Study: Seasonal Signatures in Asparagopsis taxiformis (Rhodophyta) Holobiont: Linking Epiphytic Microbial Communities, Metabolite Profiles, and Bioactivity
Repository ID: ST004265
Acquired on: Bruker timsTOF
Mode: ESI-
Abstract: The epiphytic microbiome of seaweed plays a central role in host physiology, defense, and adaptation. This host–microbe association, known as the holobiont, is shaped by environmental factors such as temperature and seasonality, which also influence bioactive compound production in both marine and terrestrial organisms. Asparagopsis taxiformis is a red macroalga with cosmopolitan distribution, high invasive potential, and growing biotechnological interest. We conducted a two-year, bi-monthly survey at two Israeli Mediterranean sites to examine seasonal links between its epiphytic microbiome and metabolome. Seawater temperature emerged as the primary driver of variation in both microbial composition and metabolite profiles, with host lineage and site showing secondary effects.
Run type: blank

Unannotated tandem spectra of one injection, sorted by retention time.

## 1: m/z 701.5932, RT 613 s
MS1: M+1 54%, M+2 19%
masses = [239.0327,312.2876,313.2975,623.1083,641.4536,641.5726,642.5752,642.8207,643.5728];
heights = [2,2,3,2,1,100,46,1,13];

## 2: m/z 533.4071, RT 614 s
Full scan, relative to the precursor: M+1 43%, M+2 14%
masses = [126.9050,219.0882,387.2789,473.3851,474.3884,474.5194,475.3883];
heights = [2,1,1,100,39,1,6];

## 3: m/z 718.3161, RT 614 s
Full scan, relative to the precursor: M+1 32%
masses = [239.0605,312.2908,313.2956,716.5933];
heights = [13,100,14,16];

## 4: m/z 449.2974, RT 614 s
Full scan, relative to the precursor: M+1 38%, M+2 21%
masses = [363.1846,364.1874,365.1848,405.2870,433.2632,434.2676,435.2586];
heights = [100,22,8,10,50,13,8];

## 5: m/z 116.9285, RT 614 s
masses = [100.9263,116.9287];
heights = [47,100];

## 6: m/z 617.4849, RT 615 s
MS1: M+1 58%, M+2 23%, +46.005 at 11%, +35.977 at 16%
masses = [161.1009,284.2590,363.1847,364.1897,531.3715,532.3711,533.3734,601.4501,602.4556,603.4453,617.4849];
heights = [11,10,79,37,66,34,9,100,31,11,24];

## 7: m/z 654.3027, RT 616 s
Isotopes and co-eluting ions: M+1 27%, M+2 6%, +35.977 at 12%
masses = [112.9858,118.9922,135.0078,156.1709,162.9826,163.9853,312.2895,313.2925,359.0168,534.3075];
heights = [20,40,3,3,100,6,38,8,2,3];

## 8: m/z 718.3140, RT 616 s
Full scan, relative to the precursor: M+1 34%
masses = [312.2919,313.2938,702.5219];
heights = [100,34,11];

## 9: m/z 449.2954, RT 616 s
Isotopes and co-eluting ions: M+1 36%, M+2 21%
masses = [161.0983,363.1862,364.1869,365.1867,412.2118,433.2650,434.2646];
heights = [8,100,29,7,6,58,18];

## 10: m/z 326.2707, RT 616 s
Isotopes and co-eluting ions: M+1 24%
masses = [326.1862];
heights = [100];

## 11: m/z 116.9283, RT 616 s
masses = [100.9254,116.9285];
heights = [33,100];

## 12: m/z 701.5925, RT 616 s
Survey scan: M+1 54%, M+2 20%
masses = [134.8928,312.2916,313.3004,477.2781,496.2853,641.5731,641.6174,642.5762,643.5735,643.6840,644.5816];
heights = [1,3,1,1,2,100,2,45,10,1,1];

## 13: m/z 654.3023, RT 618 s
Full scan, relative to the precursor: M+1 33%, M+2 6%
masses = [112.9861,115.0000,118.9923,119.9949,155.0137,162.9825,163.9871,165.0144,195.0235,221.0049,277.1760,312.2916,313.2969,411.2971,534.3043];
heights = [8,3,40,2,2,100,5,2,2,3,2,36,6,1,3];

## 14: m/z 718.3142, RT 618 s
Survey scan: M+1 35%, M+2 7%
masses = [312.2910,313.2932,670.5886,716.5969];
heights = [100,24,6,10];

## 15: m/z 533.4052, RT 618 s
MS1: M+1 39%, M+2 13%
masses = [126.9054,313.2554,457.3504,473.3858,474.3870,475.3849];
heights = [2,1,1,100,34,8];

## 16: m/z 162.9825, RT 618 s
masses = [162.1011];
heights = [100];

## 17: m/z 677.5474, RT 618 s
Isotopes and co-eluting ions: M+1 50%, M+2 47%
masses = [617.4802];
heights = [100];

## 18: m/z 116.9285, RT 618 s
masses = [100.9257,116.9284];
heights = [41,100];

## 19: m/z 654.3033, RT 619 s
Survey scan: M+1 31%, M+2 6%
masses = [104.9949,112.9859,118.9929,126.9047,135.0059,162.9824,163.9856,312.2913,313.2928,325.2708,479.4867,534.3093,617.4751];
heights = [2,8,59,2,6,100,3,47,6,2,4,4,2];

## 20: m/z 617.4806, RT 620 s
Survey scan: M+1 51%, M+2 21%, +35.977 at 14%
masses = [363.1867,364.1831,365.1828,433.1479,531.3718,532.3679,601.4474,602.4530,603.4490,617.4883];
heights = [87,37,14,13,100,25,90,45,12,26];

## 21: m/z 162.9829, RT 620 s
masses = [146.0737];
heights = [100];

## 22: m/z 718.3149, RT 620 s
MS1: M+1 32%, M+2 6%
masses = [241.2185,312.2902,313.2962,544.1978,578.2691,701.5148];
heights = [4,100,29,4,3,3];

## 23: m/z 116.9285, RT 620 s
masses = [100.9264,116.9282];
heights = [32,100];

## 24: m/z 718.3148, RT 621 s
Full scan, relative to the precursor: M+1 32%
masses = [126.9008,312.2906,313.1668,313.2947,313.3117,314.2954,598.2770];
heights = [3,100,2,13,2,3,2];

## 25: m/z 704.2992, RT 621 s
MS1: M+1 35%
masses = [256.2570,312.2919,641.5718,642.5319,642.5756,643.5747,644.5833,645.5770];
heights = [3,5,12,2,100,47,8,4];

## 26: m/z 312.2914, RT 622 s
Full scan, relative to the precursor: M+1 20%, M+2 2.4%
masses = [311.2905,312.2904];
heights = [100,82];

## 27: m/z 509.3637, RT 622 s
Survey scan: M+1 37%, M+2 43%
masses = [445.3185];
heights = [100];

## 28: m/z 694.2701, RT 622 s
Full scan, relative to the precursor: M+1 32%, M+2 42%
masses = [216.8315];
heights = [100];

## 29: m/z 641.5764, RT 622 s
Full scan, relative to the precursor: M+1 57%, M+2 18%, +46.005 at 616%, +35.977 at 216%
masses = [161.0998,641.5727];
heights = [33,100];

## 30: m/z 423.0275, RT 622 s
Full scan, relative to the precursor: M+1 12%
masses = [366.1654];
heights = [100];

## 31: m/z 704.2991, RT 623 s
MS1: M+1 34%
masses = [312.2918,388.2812,641.4833,641.5743,642.5767,642.6196,642.6450,643.5750,644.5758,645.5714];
heights = [4,4,2,24,100,4,2,48,19,4];

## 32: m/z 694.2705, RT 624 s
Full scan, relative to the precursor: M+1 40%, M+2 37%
masses = [117.9319,126.9063,677.4620];
heights = [100,84,92];

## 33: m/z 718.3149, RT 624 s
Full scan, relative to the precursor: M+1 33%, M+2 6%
masses = [282.9794,292.9840,312.2912,313.2940,322.9960,503.4986,578.2703];
heights = [2,2,100,19,1,2,2];

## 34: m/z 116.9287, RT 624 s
masses = [100.9255,116.9287];
heights = [61,100];

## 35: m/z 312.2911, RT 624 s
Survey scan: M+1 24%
masses = [221.0700,312.2919];
heights = [100,95];

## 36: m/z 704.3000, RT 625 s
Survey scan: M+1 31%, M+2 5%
masses = [227.2026,312.2823,312.2935,313.2949,641.5366,641.5749,642.5778,643.5768,644.5811,702.5311];
heights = [2,4,11,3,2,26,100,41,14,3];

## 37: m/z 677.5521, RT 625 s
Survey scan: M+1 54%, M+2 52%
masses = [126.9055];
heights = [100];

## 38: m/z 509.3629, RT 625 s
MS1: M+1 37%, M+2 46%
masses = [363.1861,433.2665];
heights = [54,100];

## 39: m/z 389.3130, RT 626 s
masses = [329.2784,329.2892,330.2877];
heights = [33,100,36];

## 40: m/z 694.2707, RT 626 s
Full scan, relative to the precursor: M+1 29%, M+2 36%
masses = [126.9042];
heights = [100];

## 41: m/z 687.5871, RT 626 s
masses = [136.8917,535.3400,641.5746,642.5789,643.5666,643.5809];
heights = [9,7,100,51,9,10];

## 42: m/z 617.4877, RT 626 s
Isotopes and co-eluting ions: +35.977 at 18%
masses = [141.0180,363.1844,364.1880,365.1808,531.3740,532.3743,533.3741,601.4241,601.4502,602.4517,603.4532,617.4808];
heights = [7,79,22,10,100,35,8,18,87,34,13,35];

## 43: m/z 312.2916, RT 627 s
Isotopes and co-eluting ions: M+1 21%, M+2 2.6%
masses = [153.0598,264.2748,312.2930];
heights = [73,60,100];

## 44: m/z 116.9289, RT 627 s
masses = [100.9258,116.9283];
heights = [74,100];

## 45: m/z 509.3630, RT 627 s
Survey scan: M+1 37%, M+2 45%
masses = [363.1867];
heights = [100];

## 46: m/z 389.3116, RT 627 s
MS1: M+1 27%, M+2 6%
masses = [329.2919];
heights = [100];

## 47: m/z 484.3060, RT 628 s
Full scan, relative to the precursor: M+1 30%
masses = [173.1138,312.2933];
heights = [90,100];

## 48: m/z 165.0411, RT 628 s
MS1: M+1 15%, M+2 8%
masses = [149.0111];
heights = [100];

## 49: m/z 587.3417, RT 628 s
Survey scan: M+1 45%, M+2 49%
masses = [112.9857,255.2320,256.2398,533.3500,534.3566,535.3390];
heights = [36,59,41,100,49,26];

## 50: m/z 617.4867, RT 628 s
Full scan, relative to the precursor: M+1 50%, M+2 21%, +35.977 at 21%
masses = [363.1851,364.1863,531.3732,532.3717,533.3825,601.4504,602.4570,603.4567,617.4845];
heights = [64,46,71,17,8,100,27,7,26];

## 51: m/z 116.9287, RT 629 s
masses = [100.9262,116.9284];
heights = [28,100];

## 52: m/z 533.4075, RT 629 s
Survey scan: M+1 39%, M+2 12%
masses = [457.3472,473.3859,474.0379,474.3896,474.4221,475.3875];
heights = [1,100,1,39,1,8];

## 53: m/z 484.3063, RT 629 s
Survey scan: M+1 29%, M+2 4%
masses = [138.9906,312.2894];
heights = [75,100];

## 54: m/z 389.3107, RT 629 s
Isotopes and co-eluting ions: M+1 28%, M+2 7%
masses = [329.2893,330.2896];
heights = [100,64];

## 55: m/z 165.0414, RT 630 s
masses = [149.0083];
heights = [100];

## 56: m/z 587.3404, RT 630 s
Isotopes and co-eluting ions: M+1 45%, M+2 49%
masses = [112.9868,255.2327,255.2441,256.2335,533.3522,534.3513];
heights = [23,100,17,22,68,42];

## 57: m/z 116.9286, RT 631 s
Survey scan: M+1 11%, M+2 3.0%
masses = [100.9255,116.9290];
heights = [28,100];

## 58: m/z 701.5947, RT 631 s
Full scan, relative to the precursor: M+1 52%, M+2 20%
masses = [312.2914,313.2958,641.5731,642.1569,642.5272,642.5773,642.6115,643.5742,644.5823];
heights = [2,1,100,1,2,52,1,20,1];

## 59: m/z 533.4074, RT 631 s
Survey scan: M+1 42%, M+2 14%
masses = [387.2667,457.3549,458.3523,473.3853,473.6787,474.1476,474.3870,475.3863];
heights = [1,2,1,100,1,1,38,7];

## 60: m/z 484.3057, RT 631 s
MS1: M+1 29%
masses = [153.0932];
heights = [100];

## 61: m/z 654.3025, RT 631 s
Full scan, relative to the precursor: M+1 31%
masses = [112.9852,116.9265,118.9919,145.0296,162.9826,171.0055,189.0180,312.2906,313.2937,356.3089,437.2946,484.3060,485.3068,534.3044];
heights = [11,3,6,4,14,6,18,100,16,3,3,34,9,3];

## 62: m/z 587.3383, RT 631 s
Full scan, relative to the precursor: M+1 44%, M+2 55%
masses = [112.9866,255.2338,256.2311,533.3522,534.3585,535.3522];
heights = [42,88,35,100,55,22];

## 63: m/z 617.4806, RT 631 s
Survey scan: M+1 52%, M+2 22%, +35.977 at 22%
masses = [363.1846,364.1854,530.4810,531.3739,532.3779,533.3727,601.4523,602.4510,602.4821,603.4544,617.4819];
heights = [100,11,6,52,41,6,73,33,6,11,26];

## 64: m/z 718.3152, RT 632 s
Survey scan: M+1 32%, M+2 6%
masses = [312.2911,313.2947,314.2993,322.9918,514.2783,578.2658,598.2811];
heights = [100,18,2,2,1,2,2];

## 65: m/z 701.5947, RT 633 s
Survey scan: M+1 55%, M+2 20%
masses = [312.2922,313.2898,641.5286,641.5733,642.5756,643.5763];
heights = [5,1,3,100,47,13];

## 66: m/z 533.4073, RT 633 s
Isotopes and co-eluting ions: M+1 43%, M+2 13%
masses = [126.9064,473.3853,473.4307,474.3886,475.3895];
heights = [1,100,1,38,8];

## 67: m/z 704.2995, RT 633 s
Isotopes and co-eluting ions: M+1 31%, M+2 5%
masses = [312.2907,313.2839,313.2947,598.2725,641.5711,642.5317,642.5760,643.5768,644.5767];
heights = [9,2,3,2,15,4,100,39,14];

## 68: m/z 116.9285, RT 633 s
masses = [100.9263,116.9289];
heights = [30,100];

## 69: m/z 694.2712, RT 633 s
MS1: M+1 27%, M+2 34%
masses = [126.9062,300.2032];
heights = [100,71];

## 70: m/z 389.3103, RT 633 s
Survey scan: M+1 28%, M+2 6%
masses = [329.2907];
heights = [100];

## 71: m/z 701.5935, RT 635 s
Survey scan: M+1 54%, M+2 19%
masses = [312.2926,641.5738,642.5760,643.5771];
heights = [2,100,50,10];

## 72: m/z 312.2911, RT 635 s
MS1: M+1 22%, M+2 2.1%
masses = [221.0673,312.2925];
heights = [66,100];

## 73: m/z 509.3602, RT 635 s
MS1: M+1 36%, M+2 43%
masses = [363.1643,363.1851,433.2655,434.2659];
heights = [60,100,54,60];

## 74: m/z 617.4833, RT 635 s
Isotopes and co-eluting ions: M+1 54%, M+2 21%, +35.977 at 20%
masses = [284.2684,363.1853,364.1887,365.1882,377.9697,531.3723,532.3748,533.3798,601.4496,602.4518,603.4523,617.4874];
heights = [8,91,18,7,8,100,43,9,86,52,27,22];
